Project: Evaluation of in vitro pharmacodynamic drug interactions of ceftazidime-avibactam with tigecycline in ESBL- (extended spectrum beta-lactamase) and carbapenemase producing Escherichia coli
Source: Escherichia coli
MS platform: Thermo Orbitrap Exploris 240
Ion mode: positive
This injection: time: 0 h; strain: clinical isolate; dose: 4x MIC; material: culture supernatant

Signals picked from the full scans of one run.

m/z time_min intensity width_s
638.340 6.91 7.9e5 6
746.428 6.91 7.9e5 6
717.402 6.93 5.7e6 4
143.118 6.93 3.6e6 9
592.354 6.93 1.4e6 6
240.117 6.93 6.5e5 12
399.235 6.94 1.6e6 5
700.386 6.94 1.2e6 4
739.384 6.94 1.2e6 4
400.255 6.94 6.6e5 6
380.179 6.96 6.0e6 5
715.386 6.96 5.0e6 4
570.312 6.96 2.1e6 5
396.152 6.96 1.7e6 6
271.129 6.96 1.7e6 5
636.326 6.96 1.4e6 5
515.282 6.96 1.2e6 5
737.368 6.96 8.0e5 4
70.067 6.96 6.6e5 7
425.179 6.96 6.3e5 21
272.160 6.97 7.7e6 6
346.197 6.97 3.8e6 5
409.205 6.97 2.2e6 12
240.134 6.97 1.9e6 8
744.412 6.97 1.2e6 5
301.119 6.97 6.6e5 9
382.244 6.99 2.1e6 7
442.197 6.99 1.5e6 6
503.271 6.99 1.2e6 5
163.116 7.00 7.3e6 4
366.177 7.00 2.3e6 7
451.218 7.00 1.5e6 5
513.237 7.00 1.1e6 6
237.087 7.02 7.4e6 9
275.123 7.02 2.0e6 5
507.244 7.02 1.8e6 16
495.244 7.03 2.6e6 5
187.107 7.05 3.1e6 22
120.081 7.05 2.9e6 62
195.087 7.05 2.1e6 13
400.219 7.05 2.0e6 8
280.140 7.05 1.2e6 9
431.249 7.05 8.8e5 13
177.102 7.05 7.5e5 6
281.160 7.07 3.2e6 7
599.339 7.07 1.6e6 10
509.260 7.07 1.4e6 5
491.253 7.07 1.2e6 9
116.088 7.07 1.0e6 15
378.169 7.08 5.0e6 5
267.134 7.08 1.6e6 6
246.145 7.08 1.4e6 7
217.118 7.08 1.2e6 17
245.149 7.08 8.6e5 12
443.261 7.08 7.2e5 6
317.181 7.08 6.3e5 7
116.074 7.10 1.3e6 4
339.166 7.11 8.2e5 8
302.182 7.13 1.0e6 6
417.180 7.13 6.7e5 5
90.055 7.14 3.0e6 58
104.053 7.14 2.8e6 6
496.287 7.14 2.3e6 8
477.237 7.14 1.1e6 9
173.092 7.14 1.1e6 7
470.260 7.14 9.0e5 6
566.292 7.14 8.5e5 8
310.176 7.14 7.7e5 15
459.255 7.14 6.9e5 8
272.196 7.16 7.1e6 6
358.160 7.16 2.6e6 5
313.121 7.16 2.6e6 6
371.228 7.16 2.2e6 5
489.254 7.16 1.3e6 6
230.092 7.16 1.1e6 14
356.145 7.16 8.2e5 7
527.281 7.17 1.6e6 17
463.216 7.17 1.5e6 8
143.118 7.19 4.0e6 6
171.112 7.19 1.8e6 6
514.285 7.19 1.2e6 9
523.239 7.20 2.1e6 4
279.125 7.20 1.9e6 5
321.168 7.20 1.1e6 6
279.196 7.20 7.2e5 6
71.068 7.22 1.2e6 15
557.259 7.24 5.5e6 5
513.281 7.24 3.9e6 10
70.064 7.24 3.5e6 7
280.131 7.24 2.2e6 5
468.281 7.24 1.1e6 8
301.115 7.24 9.7e5 6
60.043 7.24 9.3e5 10
345.129 7.24 8.9e5 5
69.784 7.24 8.3e5 6
622.307 7.24 7.1e5 6
220.131 7.25 1.6e6 8
607.307 7.25 1.3e6 5
60.044 7.25 7.3e5 11
120.065 7.27 2.4e6 77
